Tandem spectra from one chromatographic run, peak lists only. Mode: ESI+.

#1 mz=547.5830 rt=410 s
232.9626:7 292.9594:7 359.9991:25 361.9906:12 420.0143:100 420.9974:18 422.0026:41 460.0654:10 462.0075:5 520.0205:4

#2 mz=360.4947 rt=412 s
262.0457:31 315.0933:29 317.2299:21 323.0992:20 325.1611:21 339.1633:29 341.2702:31 342.2645:100 343.1808:76 343.8599:26

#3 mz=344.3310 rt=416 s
244.9426:8 262.2299:6 280.2524:7 308.2404:11 309.2503:4 325.1408:5 326.2386:100 327.2324:25

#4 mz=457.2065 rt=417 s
305.2429:17 385.1333:21 410.0558:16 412.2714:17 421.3181:32 422.1863:26 437.2048:60 438.2572:57 439.2439:100 440.2949:71

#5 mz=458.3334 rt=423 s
394.3445:13 395.3889:4 412.3329:25 413.3647:6 421.2595:4 439.2291:5 440.3105:100 441.2968:30 442.2665:7

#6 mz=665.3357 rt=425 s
515.2017:41 516.1897:16 533.1747:25 551.3070:14 552.2654:17 607.3011:25 608.2975:12 646.1210:11 647.1994:100 648.1888:32

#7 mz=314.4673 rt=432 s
155.0356:4 234.1158:4 250.2346:90 251.2256:21 268.2079:100 269.2032:11 270.2495:6 278.1796:6 296.2277:87 297.2415:26

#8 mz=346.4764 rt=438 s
282.3170:4 310.2562:15 328.2662:100 329.2626:21

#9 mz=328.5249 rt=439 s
247.2147:5 264.2715:59 265.3157:4 266.3323:4 282.3008:66 283.3128:6 284.2741:4 310.2456:100 311.2609:11

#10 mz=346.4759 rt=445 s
282.2112:4 310.2724:13 327.2652:4 328.2718:100 329.2599:29

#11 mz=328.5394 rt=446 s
264.2762:53 265.2996:11 266.2765:12 281.2281:38 282.2949:68 283.2776:15 284.2335:16 310.2389:100 311.2216:19 312.2045:8

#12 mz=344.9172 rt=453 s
241.2081:7 280.2812:32 281.2631:13 282.3153:6 298.2666:43 299.2663:11 309.2419:6 326.2360:100 327.2202:14 328.2462:18

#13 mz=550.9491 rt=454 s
422.0344:100 423.0279:27 431.0745:32 459.0767:42 486.0590:31 489.0150:39 501.1089:70 502.0717:30 519.0818:83 533.1675:48

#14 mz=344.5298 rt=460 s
240.2430:94 241.2055:20 280.2402:35 281.2393:12 282.2065:7 298.2462:34 299.2519:8 326.2355:100 327.2152:24 328.2378:11

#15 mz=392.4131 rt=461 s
121.1510:36 141.1381:100 148.9868:56 261.1306:58 268.1987:58 279.1638:90 332.2014:26 373.2530:48 374.1484:26 375.2254:76

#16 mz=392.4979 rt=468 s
209.0094:16 268.1201:28 279.0456:13 350.0123:14 362.9903:18 373.2739:100 374.2149:34 375.0377:19 375.2567:28 375.9742:18

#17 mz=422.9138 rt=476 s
267.1336:10 291.1353:10 333.1331:9 351.1523:16 355.1254:100 387.1521:8 403.2366:33 404.2597:25 405.2100:30 406.3006:11

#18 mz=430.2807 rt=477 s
310.2680:6 336.2573:6 352.2870:8 410.3555:12 411.2390:11 412.2988:100 413.2457:23 413.3924:3 414.2054:3

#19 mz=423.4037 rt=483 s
223.0045:54 271.0667:21 277.1603:47 295.0815:79 351.0820:64 355.2952:22 369.0767:100 404.2867:81 405.2130:36 413.8041:46

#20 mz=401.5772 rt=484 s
129.0867:14 201.0862:100 202.0793:14 311.0881:20 329.0772:32 339.2076:9 349.2768:11 367.2168:40 383.1812:10 385.2135:63

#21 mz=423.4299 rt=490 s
263.0438:12 295.1210:25 299.0378:11 350.1699:13 352.0350:13 403.8967:12 404.2558:47 405.2405:100 405.8641:13 406.3028:27

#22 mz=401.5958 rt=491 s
129.0779:4 201.0821:35 329.0675:15 336.3624:4 354.2954:6 355.1579:7 373.0349:9 382.3075:100 383.2638:31 384.2574:12

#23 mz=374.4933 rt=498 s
268.2489:6 296.2675:7 314.2501:100 315.2644:18 338.2796:4 356.2943:41 357.2243:9

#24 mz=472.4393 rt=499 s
216.0889:6 264.2115:4 310.2859:11 395.0983:7 413.1415:18 414.0874:11 438.3131:6 454.3148:100 455.3258:36 456.2976:12

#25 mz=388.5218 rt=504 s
282.2665:5 310.2621:16 311.2943:4 328.2704:100 329.2612:21 370.2923:5

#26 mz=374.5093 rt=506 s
204.0530:12 296.2405:10 314.2600:100 315.1817:10 324.9280:12 329.0217:13 355.2347:35 356.2032:62 357.3008:12 358.0824:33

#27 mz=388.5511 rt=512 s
282.2653:4 310.2751:13 328.2531:100 329.2587:24 370.2309:6

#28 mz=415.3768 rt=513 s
119.1354:100 120.1563:8 127.0790:9 133.0634:10 247.0083:9 277.0829:10 279.0648:7 295.0737:36 397.1464:17 398.1766:5

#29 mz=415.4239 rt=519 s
119.1103:100 133.1751:13 246.9891:13 277.0196:11 295.1069:23 370.1269:20 371.1516:16 396.1736:27 397.2911:17 398.2456:44

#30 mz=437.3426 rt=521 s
257.1191:57 283.0964:29 303.0747:51 378.2745:37 401.2643:34 403.2193:34 418.1441:40 419.2052:100 420.2203:97 421.3196:67

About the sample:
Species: Fungi
Mass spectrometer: amaZon X
Preparation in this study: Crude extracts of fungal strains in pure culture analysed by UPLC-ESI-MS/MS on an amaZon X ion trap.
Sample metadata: method: UPLC-ESI-MS/MS, amaZon X; material: crude extract of pure fungal culture; setting: root endosphere isolate
Study: Metabolomics-based chemotaxonomy of root endophytic fungi - UPLC-ESI-MS/MS dataset
Keywords: Endophytes, Fungi
